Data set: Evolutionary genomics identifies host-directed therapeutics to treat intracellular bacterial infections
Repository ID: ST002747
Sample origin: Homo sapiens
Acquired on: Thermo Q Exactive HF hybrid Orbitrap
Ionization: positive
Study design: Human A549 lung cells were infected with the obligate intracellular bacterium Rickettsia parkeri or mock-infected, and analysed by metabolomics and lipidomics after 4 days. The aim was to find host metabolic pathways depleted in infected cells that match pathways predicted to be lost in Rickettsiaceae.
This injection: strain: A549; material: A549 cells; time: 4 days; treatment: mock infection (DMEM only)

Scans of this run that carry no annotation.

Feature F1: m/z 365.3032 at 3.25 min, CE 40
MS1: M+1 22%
peak(365.3033, 100)
peak(326.7269, 5)
peak(92.0279, 4)
peak(59.0608, 4)
peak(83.9442, 4)

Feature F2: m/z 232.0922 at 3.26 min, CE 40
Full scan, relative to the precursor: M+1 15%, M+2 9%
peak(232.0924, 100)
peak(226.1480, 6)
peak(60.2944, 5)
peak(78.9100, 5)
peak(149.7474, 5)
peak(55.5839, 4)

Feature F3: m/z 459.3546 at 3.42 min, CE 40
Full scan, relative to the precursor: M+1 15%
peak(59.0613, 100)
peak(65.3418, 6)
peak(50.7863, 6)
peak(365.4843, 6)
peak(341.2406, 5)
peak(105.5036, 5)
peak(77.3123, 5)
peak(265.8060, 5)
peak(72.7075, 5)

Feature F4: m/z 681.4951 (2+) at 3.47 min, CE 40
peak(133.0861, 100)
peak(177.1128, 55)
peak(221.1389, 39)
peak(199.1245, 31)
peak(97.1018, 26)
peak(959.4158, 23)
peak(424.6490, 23)
peak(421.8881, 22)
peak(148.6875, 22)
peak(864.3573, 22)
peak(345.2423, 22)
peak(311.4423, 21)
peak(154.1027, 20)
peak(121.9149, 20)
peak(686.2770, 20)
peak(187.9666, 19)
peak(317.0399, 18)
peak(111.0659, 18)
peak(97.8321, 18)

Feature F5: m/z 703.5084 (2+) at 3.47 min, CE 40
peak(301.7820, 100)
peak(133.0865, 65)
peak(177.1128, 54)
peak(1400.6027, 26)
peak(221.1407, 25)
peak(214.0494, 25)
peak(361.3755, 23)
peak(251.1217, 22)
peak(124.2199, 20)

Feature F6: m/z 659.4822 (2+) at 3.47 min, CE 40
peak(133.0859, 100)
peak(177.1126, 72)
peak(516.1785, 24)
peak(230.8175, 23)
peak(137.8806, 23)
peak(100.0847, 21)

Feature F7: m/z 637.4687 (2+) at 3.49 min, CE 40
peak(89.0604, 100)
peak(133.0867, 60)
peak(221.1388, 35)
peak(177.1132, 30)
peak(301.8003, 22)
peak(599.5663, 16)
peak(207.6414, 14)
peak(438.9392, 14)
peak(109.7450, 13)
peak(288.4945, 13)
peak(119.4812, 12)
peak(201.8726, 12)
peak(97.1017, 12)
peak(189.5457, 12)

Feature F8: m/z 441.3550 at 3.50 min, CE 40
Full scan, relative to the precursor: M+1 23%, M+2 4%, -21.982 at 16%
peak(441.3558, 100)
peak(115.9543, 2)
peak(77.0337, 2)
peak(84.8657, 2)

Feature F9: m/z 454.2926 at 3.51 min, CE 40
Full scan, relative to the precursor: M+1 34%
peak(413.2669, 100)
peak(301.1414, 6)
peak(189.0166, 2)
peak(301.7881, 1)
peak(77.1043, 1)
peak(171.0052, 1)
peak(89.0599, 1)
peak(293.7129, 1)

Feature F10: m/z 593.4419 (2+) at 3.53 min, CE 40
peak(89.0605, 100)
peak(133.0867, 41)
peak(301.8137, 28)
peak(177.1134, 26)
peak(301.7738, 26)
peak(85.1021, 17)
peak(87.0451, 15)
peak(1102.7150, 15)
peak(221.1389, 13)
peak(166.9398, 13)
peak(305.1946, 13)
peak(257.6449, 13)
peak(371.0536, 12)
peak(174.2064, 12)
peak(111.7259, 11)

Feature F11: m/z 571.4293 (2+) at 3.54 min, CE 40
peak(89.0606, 100)
peak(133.0862, 47)
peak(301.8050, 32)
peak(221.1379, 23)
peak(177.1126, 22)
peak(85.1020, 12)
peak(87.0449, 11)
peak(80.0552, 9)
peak(155.1512, 9)
peak(339.0262, 9)
peak(628.2712, 9)
peak(158.8526, 8)

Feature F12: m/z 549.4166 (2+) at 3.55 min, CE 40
peak(89.0606, 100)
peak(133.0859, 61)
peak(301.7963, 55)
peak(85.1022, 19)
peak(221.1395, 18)
peak(81.0707, 15)
peak(177.1125, 15)
peak(107.4523, 12)
peak(277.8274, 12)
peak(83.0862, 11)
peak(104.5654, 11)
peak(143.5134, 11)
peak(390.2344, 11)
peak(125.7191, 10)

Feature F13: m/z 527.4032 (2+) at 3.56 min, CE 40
peak(89.0605, 100)
peak(133.0866, 40)
peak(221.1390, 19)
peak(301.7848, 18)
peak(177.1125, 17)
peak(327.2032, 14)
peak(85.1023, 14)
peak(195.8985, 11)
peak(87.0447, 11)
peak(430.5498, 11)
peak(73.0296, 11)
peak(204.5548, 10)
peak(110.6984, 10)
peak(164.8021, 9)

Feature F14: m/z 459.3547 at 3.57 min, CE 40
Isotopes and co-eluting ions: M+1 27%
peak(59.0613, 100)
peak(301.8056, 8)
peak(83.6727, 6)
peak(176.7678, 6)

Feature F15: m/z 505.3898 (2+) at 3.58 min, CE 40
peak(89.0606, 100)
peak(133.0869, 42)
peak(177.1140, 29)
peak(73.0297, 23)
peak(71.0867, 23)
peak(301.7990, 21)
peak(97.1023, 18)
peak(221.1392, 18)
peak(83.0863, 15)
peak(628.6269, 15)
peak(85.1022, 15)
peak(82.9485, 13)
peak(87.0448, 13)
peak(278.3213, 12)

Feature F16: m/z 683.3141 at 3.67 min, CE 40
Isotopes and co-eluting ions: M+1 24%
peak(301.8073, 100)
peak(59.0616, 87)
peak(81.0709, 75)
peak(95.0864, 74)
peak(327.2914, 53)
peak(309.2803, 51)
peak(109.1024, 50)
peak(291.2675, 48)
peak(83.0868, 41)
peak(97.1017, 41)
peak(69.0711, 41)
peak(67.0553, 35)
peak(531.7877, 31)
peak(64.9652, 29)
peak(57.0711, 28)
peak(102.8566, 28)
peak(92.8857, 26)

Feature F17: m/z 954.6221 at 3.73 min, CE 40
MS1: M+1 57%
peak(88.1129, 100)
peak(301.7863, 5)
peak(385.2748, 3)
peak(71.0864, 1)

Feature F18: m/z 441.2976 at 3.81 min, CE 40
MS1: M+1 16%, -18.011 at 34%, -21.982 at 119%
peak(441.2979, 100)
peak(301.8025, 31)
peak(102.1284, 9)
peak(432.8352, 8)

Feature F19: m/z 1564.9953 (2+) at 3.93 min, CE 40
peak(1564.9911, 100)
peak(421.2820, 23)
peak(308.1967, 23)
peak(227.1761, 14)
peak(534.3679, 11)
peak(393.2858, 8)
peak(605.4024, 8)
peak(676.4398, 7)
peak(326.2430, 7)
peak(492.3196, 6)
peak(379.2341, 6)
peak(324.2263, 6)
peak(270.1825, 6)
peak(266.1495, 6)
peak(439.3317, 6)
peak(284.1968, 6)
peak(1561.9324, 6)
peak(798.3784, 5)
peak(747.4829, 5)
peak(324.1464, 5)
peak(383.2686, 5)
peak(1675.0354, 5)

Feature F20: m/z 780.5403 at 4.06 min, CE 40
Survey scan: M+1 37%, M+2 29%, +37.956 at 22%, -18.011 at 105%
peak(184.0738, 100)
peak(86.0973, 29)
peak(125.0003, 19)
peak(60.0818, 6)
peak(58.0660, 4)
peak(222.0894, 4)
peak(59.0739, 3)
peak(71.0738, 3)
peak(98.9852, 3)
peak(104.1079, 2)
peak(185.0768, 2)
peak(186.0786, 2)
peak(650.4390, 2)
peak(88.1130, 1)
peak(184.0351, 1)
peak(102.1286, 1)
peak(354.1317, 1)
peak(301.7795, 1)

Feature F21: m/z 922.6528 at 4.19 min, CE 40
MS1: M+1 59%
peak(102.1284, 100)
peak(85.1020, 6)
peak(339.2894, 5)
peak(385.2752, 4)

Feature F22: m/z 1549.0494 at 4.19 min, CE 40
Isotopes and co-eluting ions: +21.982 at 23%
peak(184.0738, 100)
peak(125.0003, 20)
peak(728.5240, 17)
peak(729.5263, 15)
peak(185.0771, 5)
peak(184.1124, 1)
peak(301.7776, 1)

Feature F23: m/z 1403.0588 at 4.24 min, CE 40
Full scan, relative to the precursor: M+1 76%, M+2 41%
peak(184.0737, 100)
peak(125.0003, 18)
peak(728.5237, 11)
peak(675.5444, 8)
peak(98.9849, 5)
peak(1403.0631, 5)
peak(104.1077, 3)
peak(911.5899, 2)

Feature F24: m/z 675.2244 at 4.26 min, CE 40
peak(184.0737, 100)
peak(86.0972, 20)
peak(125.0002, 14)
peak(60.0817, 5)
peak(104.1077, 2)
peak(98.9849, 2)
peak(71.0739, 2)

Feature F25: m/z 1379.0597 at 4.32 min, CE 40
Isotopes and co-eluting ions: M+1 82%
peak(184.0737, 100)
peak(125.0003, 18)
peak(678.5082, 11)
peak(701.5645, 7)
peak(1379.0605, 6)
peak(98.9849, 5)
peak(104.1076, 3)
peak(861.5751, 2)
peak(184.0348, 1)

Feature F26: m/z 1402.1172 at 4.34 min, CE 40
peak(184.0737, 100)
peak(125.0002, 18)
peak(701.5649, 13)
peak(98.9849, 4)
peak(1402.1007, 4)
peak(104.1076, 3)
peak(723.5413, 2)
peak(724.5447, 2)
peak(884.6285, 1)
peak(700.4921, 1)
peak(301.7884, 1)
peak(146.9819, 1)
peak(198.0894, 1)

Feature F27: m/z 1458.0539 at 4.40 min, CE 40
peak(184.0736, 100)
peak(125.0002, 21)
peak(754.5392, 17)
peak(704.5237, 16)
peak(1458.0555, 12)
peak(104.1076, 2)
peak(198.0891, 1)

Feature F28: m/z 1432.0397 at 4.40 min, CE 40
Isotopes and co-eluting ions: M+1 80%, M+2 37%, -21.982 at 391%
peak(184.0737, 100)
peak(125.0002, 22)
peak(728.5240, 9)
peak(704.5242, 9)
peak(729.5273, 9)
peak(705.5273, 8)
peak(185.0772, 7)
peak(98.9849, 6)
peak(104.1076, 2)
peak(301.7985, 2)
peak(198.0891, 1)

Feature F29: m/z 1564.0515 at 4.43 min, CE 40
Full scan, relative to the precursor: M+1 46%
peak(184.0739, 100)
peak(125.0003, 21)
peak(704.5246, 16)
peak(705.5278, 14)
peak(185.0773, 7)

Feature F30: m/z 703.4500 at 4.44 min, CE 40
peak(184.0738, 100)
peak(86.0973, 31)
peak(185.0772, 25)
peak(125.0003, 24)
peak(186.0782, 11)
peak(60.0818, 7)
peak(87.1005, 7)
peak(71.0739, 3)
peak(98.9849, 3)
peak(104.1077, 3)
peak(126.0038, 2)
peak(127.0046, 2)
